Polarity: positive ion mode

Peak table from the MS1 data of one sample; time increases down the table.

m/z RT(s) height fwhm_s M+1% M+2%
184.988 4 9.1e0 2 - -
117.962 5 6.1e0 4 - -
149.950 6 7.1e0 2 - -
163.945 6 7.1e0 5 - -
235.876 6 3.0e0 3 - -
107.953 7 8.1e0 4 - -
114.077 7 5.6e0 5 - -
111.991 7 5.3e0 3 - -
100.511 8 4.1e0 4 - -
115.966 8 6.1e0 3 - -
140.997 9 9.1e0 6 - -
112.968 9 6.5e0 4 - -
130.015 9 5.1e0 5 - -
159.963 9 9.1e0 6 - -
186.960 10 2.9e1 12 - -
154.989 11 4.1e0 5 - -
297.084 11 7.1e0 6 - -
179.065 12 3.0e0 6 - -
112.976 13 3.0e0 6 - -
163.101 13 6.1e0 4 - -
126.960 14 5.1e0 6 - -
139.968 15 1.3e1 4 - -
281.055 16 3.0e0 5 - -
158.003 16 1.3e1 6 - -
139.026 16 5.1e0 5 - -
118.945 17 9.1e0 11 - -
111.017 18 3.0e0 5 - -
163.094 20 7.1e0 7 - -
143.959 21 2.5e1 5 - -
157.998 21 1.3e1 6 - -
135.946 21 1.0e1 9 - -
117.940 21 2.3e1 4 - -
149.953 22 7.1e0 4 - -
107.953 22 6.1e0 5 - -
113.965 23 4.1e1 25 - -
163.945 23 7.0e0 3 - -
130.014 24 5.2e0 5 - -
186.960 24 3.0e1 10 - -
145.931 25 1.9e1 5 - -
112.968 27 9.1e0 3 - -
156.961 27 5.1e0 6 - -
126.964 27 5.1e0 5 - -
115.965 28 6.1e0 3 - -
131.972 30 5.1e0 3 - -
135.945 30 1.1e1 6 - -
281.054 30 9.1e0 3 - -
128.031 31 7.1e0 6 - -
186.961 31 2.8e1 6 - -
117.936 32 1.9e1 7 - -
156.970 33 9.1e0 3 - -
130.967 34 4.2e1 24 - -
118.947 34 1.1e1 10 - -
107.950 34 7.1e0 3 - -
142.955 34 6.1e0 6 - -
143.961 34 2.0e1 4 - -
258.888 35 9.1e0 5 - -
159.962 35 7.4e0 6 - -
129.952 35 7.0e0 2 - -
128.954 36 4.3e1 18 - -
106.995 36 6.1e0 4 - -
154.964 37 5.1e0 4 - -
139.021 39 4.1e0 8 - -
143.961 40 2.3e1 4 - -
146.167 40 2.4e1 5 - -
610.893 42 3.9e1 4 - -
475.784 42 2.4e1 3 - -
704.777 42 2.3e1 4 - -
113.015 42 1.9e1 4 - -
442.882 43 4.1e1 3 - -
445.845 43 3.8e1 3 - -
870.812 43 2.7e1 3 - -
713.780 43 1.9e1 3 - -
151.957 43 1.8e1 4 - -
110.317 43 1.8e1 2 - -
233.926 43 1.7e1 3 - -
110.549 43 1.4e1 3 - -
483.853 43 3.7e1 2 - -
152.040 43 3.2e1 4 - -
330.853 43 3.1e1 3 - -
367.878 43 2.3e1 2 - -
153.037 43 2.1e1 4 - -
267.928 44 2.2e1 3 - -
900.802 44 1.4e1 4 - -
127.028 44 1.3e1 4 - -
813.835 44 6.1e0 4 - -
133.002 44 2.9e1 3 - -
105.006 44 2.5e1 4 - -
156.014 44 2.4e1 4 - -
1165.441 47 3.9e1 2 - -
350.776 50 4.1e1 2 - -
298.997 50 4.0e1 3 - -
221.030 52 2.3e1 4 - -
252.977 52 2.3e1 4 - -
203.053 52 4.1e1 4 - -
127.037 53 2.3e1 3 - -
832.294 56 2.1e1 3 - -
546.120 56 2.1e1 4 - -
696.222 56 4.1e1 3 - -
441.106 57 3.8e1 3 - -
1009.317 57 3.3e1 2 - -
219.105 57 2.8e1 8 - -
414.051 57 3.2e1 4 - -
1081.260 57 2.9e1 2 - -
515.147 57 2.8e1 4 - -
112.051 57 2.4e1 4 - -
354.108 58 2.6e1 4 - -
1141.234 58 1.6e1 3 - -
1201.243 59 2.9e1 3 - -
157.018 59 2.4e1 5 - -
839.126 59 1.7e1 4 - -
383.444 59 1.7e1 5 - -
134.047 59 3.9e1 5 - -
799.128 59 2.0e1 3 - -
1216.185 59 1.3e1 2 - -
435.018 59 8.1e0 3 - -
203.063 61 5.1e0 3 - -
324.018 61 2.3e1 6 - -
210.943 61 1.8e1 5 - -
486.045 62 2.4e1 6 - -
231.976 62 1.8e1 5 - -
364.014 62 8.1e0 4 - -
523.981 62 8.1e0 5 - -
104.068 62 8.2e0 4 - -
531.065 63 3.4e1 3 - -
494.022 63 1.4e1 3 - -
497.023 63 1.0e1 5 - -
393.987 63 2.4e1 6 - -
230.993 63 2.0e1 7 - -
130.970 63 1.0e1 6 - -
265.016 64 2.2e1 6 - -
116.076 64 1.4e1 7 - -
102.055 64 9.1e0 4 - -
205.953 64 3.2e1 3 - -
146.101 64 4.1e0 4 - -
157.012 65 2.4e1 8 - -
134.049 65 1.6e1 5 - -
177.958 65 1.2e1 3 - -
229.976 66 1.6e1 3 - -
366.113 66 6.9e0 3 - -
109.034 66 5.1e0 3 - -
215.978 66 5.1e0 5 - -
434.022 66 1.0e1 6 - -
161.094 67 8.1e0 8 - -
363.007 68 3.5e1 7 - -
259.968 68 1.0e1 4 - -
219.102 68 9.1e0 5 - -
102.057 68 7.1e0 6 - -
264.018 68 1.3e1 5 - -
643.164 68 8.1e0 8 - -
397.030 69 1.1e1 3 - -
247.965 69 9.1e0 6 - -
147.078 70 2.3e1 3 - -
127.036 70 1.2e1 6 - -
314.968 70 8.1e0 5 - -
169.012 70 6.1e0 4 - -
138.051 70 6.1e0 6 - -
189.042 71 1.5e1 6 - -
111.028 71 7.8e0 5 - -
130.964 71 1.4e1 4 - -
158.961 72 2.9e1 5 - -
177.954 72 5.1e0 4 - -
514.125 73 1.6e1 5 - -
322.983 73 5.1e0 3 - -
101.025 73 8.1e0 10 - -
158.965 74 2.8e1 10 - -
143.959 74 1.2e1 6 - -
126.978 74 4.1e0 3 - -
313.969 74 3.0e0 2 - -
113.965 74 2.6e1 17 - -
128.953 75 2.5e1 9 - -
114.078 75 8.1e0 6 - -
145.051 75 7.1e0 4 - -
128.069 76 5.1e0 6 - -
460.211 76 2.5e1 6 - -
276.120 76 1.3e1 4 - -
189.037 76 1.1e1 3 - -
145.963 77 1.6e1 7 - -
378.044 77 5.1e0 3 - -
435.002 77 5.1e0 5 - -
101.026 78 1.5e1 3 - -
184.078 78 4.1e0 8 - -
136.064 78 3.3e1 6 - -
459.204 78 8.1e0 3 - -
112.055 79 2.1e1 3 - -
124.039 79 2.9e1 4 - -
134.044 80 9.1e0 3 - -
168.067 80 8.1e0 4 - -
643.175 80 5.1e0 3 - -
104.105 81 1.8e1 5 - -
125.026 81 2.2e1 5 - -
141.015 81 1.9e1 4 - -
461.968 81 1.2e1 3 - -
139.986 81 5.1e0 4 - -
143.033 82 2.5e1 6 - -
130.969 82 2.0e1 8 - -
227.018 82 2.0e1 4 - -
322.092 82 3.1e1 5 - -
114.974 82 7.8e0 5 - -
158.966 83 2.9e1 6 - -
186.955 83 8.1e0 6 - -
148.064 83 1.7e1 4 - -
466.991 83 1.6e1 5 - -
191.017 84 2.0e1 4 - -
156.973 84 4.9e0 5 - -
152.054 85 1.3e1 4 - -
104.056 85 3.4e1 5 - -
128.953 85 1.4e1 2 - -
186.965 85 8.7e0 4 - -
102.051 86 5.1e0 3 - -
419.964 86 2.1e1 5 - -
453.951 86 1.5e1 4 - -
425.989 87 7.1e0 4 - -
464.982 88 1.9e1 4 - -
123.009 88 2.0e1 3 - -
104.111 88 1.3e1 7 - -
454.969 88 9.2e0 5 - -
148.058 89 1.9e1 9 - -
247.132 89 4.4e1 2 - -
293.571 89 1.4e1 3 - -
415.114 89 8.8e0 3 - -
683.921 90 2.5e1 3 - -
116.069 90 1.3e1 5 - -
448.972 90 1.1e1 3 - -
248.039 90 2.4e1 4 - -
130.016 90 2.1e1 5 - -
366.995 90 1.4e1 3 - -
115.043 90 8.1e0 5 - -
159.026 90 5.3e0 3 - -
287.980 91 2.4e1 4 - -
201.959 91 3.7e1 5 - -
189.041 91 1.4e1 5 - -
589.096 91 8.1e0 4 - -
163.101 91 8.1e0 5 - -
187.944 91 7.1e0 5 - -
431.939 91 7.1e0 3 - -
146.083 92 5.1e0 5 - -
130.970 93 3.6e1 21 - -
127.036 93 5.1e0 4 - -
330.972 93 4.1e0 5 - -
291.960 94 1.6e1 4 - -
113.966 94 2.5e1 13 - -
114.078 94 5.1e0 3 - -
101.967 95 3.0e0 4 - -
158.963 96 3.8e1 7 - -
107.948 96 4.1e0 3 - -
202.945 96 8.1e0 6 - -
116.078 96 5.1e0 6 - -
170.079 97 1.6e1 5 - -
213.969 97 1.1e1 3 - -
117.016 97 6.1e0 3 - -
333.951 97 3.0e0 4 - -
211.967 97 2.9e1 4 - -
104.108 97 1.0e1 8 - -
246.144 98 1.1e1 6 - -
205.955 98 4.1e0 5 - -
644.176 99 6.1e0 2 - -
139.007 99 1.6e1 5 - -
152.961 99 3.0e0 3 - -
143.964 100 2.0e1 4 - -
164.104 100 6.1e0 5 - -
124.049 100 2.3e1 7 - -
112.966 101 6.1e0 5 - -
160.104 101 5.1e0 4 - -
183.079 102 4.1e0 2 - -
186.958 102 1.4e1 6 - -
243.046 102 3.0e0 5 - -
323.084 103 1.6e1 6 - -
115.040 103 1.0e1 3 - -
187.944 103 5.1e0 7 - -
101.966 103 4.1e0 4 - -
358.928 103 4.1e0 4 - -
147.041 104 1.0e1 3 - -
143.034 104 9.1e0 7 - -
538.121 104 9.1e0 5 - -
101.022 104 8.1e0 7 - -
114.076 104 5.3e0 4 - -
435.004 104 3.0e0 5 - -
127.038 105 1.2e1 8 - -
285.878 105 3.0e0 4 - -
182.965 106 1.1e1 5 - -
193.932 106 5.1e0 5 - -
114.970 107 1.2e1 7 - -
135.943 107 5.1e0 5 - -
117.936 107 1.3e1 5 - -
142.958 107 6.1e0 5 - -
147.080 108 3.0e0 6 - -
130.051 108 3.5e1 10 - -
128.952 108 3.1e1 13 - -
129.025 108 1.1e1 4 - -
172.065 108 7.1e0 3 - -
514.125 109 3.4e1 3 - -
154.998 109 5.1e0 3 - -
224.070 109 4.1e0 3 - -
538.128 110 1.0e1 5 - -
102.018 110 4.1e0 4 - -
179.065 111 5.1e0 4 - -
229.156 111 3.6e1 12 - -
205.038 112 3.0e1 4 - -
189.032 112 5.1e0 5 - -
614.149 112 2.4e1 4 - -
119.050 113 3.4e1 3 - -
615.156 113 2.6e1 3 - -
143.036 113 9.1e0 5 - -
213.982 114 3.7e1 4 - -
290.138 114 2.4e1 3 - -
143.117 114 6.1e0 3 - -
365.123 115 4.1e0 9 - -
219.055 116 1.7e1 3 - -
143.959 116 1.1e1 6 - -
169.015 116 3.1e1 4 - -
116.072 116 8.0e0 3 - -
117.935 116 7.1e0 3 - -
159.962 117 5.4e0 4 - -
104.106 117 5.1e0 7 - -
111.026 117 5.9e0 3 - -
262.040 118 6.1e0 5 - -
260.163 118 3.0e1 3 - -
145.055 118 6.1e0 3 - -
186.959 119 1.8e1 7 - -
411.015 119 1.4e1 4 - -
613.143 119 6.1e0 7 - -
115.964 119 5.1e0 3 - -
145.935 120 1.3e1 4 - -
158.002 120 1.2e1 6 - -
297.084 121 5.1e0 4 - -
347.217 121 3.0e0 3 - -
166.094 121 4.4e0 3 - -
139.962 121 3.0e0 4 - -
130.965 122 3.8e1 7 - -
149.947 122 4.7e0 5 - -
131.959 122 4.5e0 6 - -
186.958 122 1.3e1 2 - -
116.068 122 1.1e1 6 - -
148.057 122 7.1e0 4 - -
613.163 122 4.1e0 5 - -
101.021 123 3.0e0 4 - -
159.967 124 9.1e0 8 - -
130.009 124 7.1e0 5 - -
136.074 125 1.0e1 3 - -
102.016 125 7.1e0 6 - -
112.014 125 6.1e0 5 - -
450.120 126 9.1e0 3 - -
145.962 126 8.0e0 4 - -
182.986 126 1.0e1 4 - -
114.071 127 9.0e0 4 - -
550.115 128 1.0e1 4 - -
100.512 128 7.1e0 2 - -
110.019 128 5.1e0 5 - -
131.975 128 4.1e0 5 - -
313.915 128 3.0e0 4 - -
158.005 129 1.3e1 5 - -
269.119 129 4.9e0 4 - -
130.054 129 4.1e0 5 - -
422.110 129 2.9e1 3 - -
186.958 130 3.1e1 8 - -
230.156 130 9.9e0 4 - -
120.082 130 8.1e0 4 - -
151.043 130 6.5e0 2 - -
183.965 131 6.1e0 5 - -
111.016 131 1.1e1 8 - -
104.107 131 5.1e0 3 - -
114.974 132 1.3e1 10 - -
166.088 132 1.3e1 4 - -
420.104 132 1.1e1 3 - -
481.109 132 1.4e1 4 - -
182.973 132 1.2e1 5 - -
114.072 132 1.1e1 4 - -
150.055 133 1.6e1 5 - -
127.965 133 3.0e0 4 - -
163.103 134 9.1e0 2 - -
574.127 134 1.3e1 5 - -
361.165 134 3.3e0 3 - -
115.971 135 8.1e0 6 - -
307.081 135 7.4e0 5 - -
179.071 135 7.1e0 4 - -
127.041 135 3.0e0 9 - -
100.009 135 5.1e0 3 - -
110.019 136 6.1e0 11 - -
112.958 137 1.0e1 7 - -
171.992 137 1.0e1 6 - -
141.057 138 5.1e0 4 - -
114.973 139 1.2e1 5 - -
207.050 139 4.1e0 3 - -
186.960 139 3.0e1 5 - -
111.988 140 7.1e0 4 - -
141.047 140 3.1e0 5 - -
308.115 140 3.0e0 5 - -
128.953 141 3.8e1 26 - -
111.026 141 1.1e1 9 - -
100.507 141 6.1e0 7 - -
145.042 141 3.0e0 3 - -
179.050 143 2.1e1 5 - -
374.112 143 1.2e1 3 - -
116.076 143 7.1e0 6 - -
175.053 143 3.0e0 3 - -
102.016 143 7.1e0 3 - -
163.096 144 5.3e0 7 - -
258.884 144 6.4e0 3 - -
141.002 145 6.1e0 5 - -
120.082 145 1.0e1 4 - -
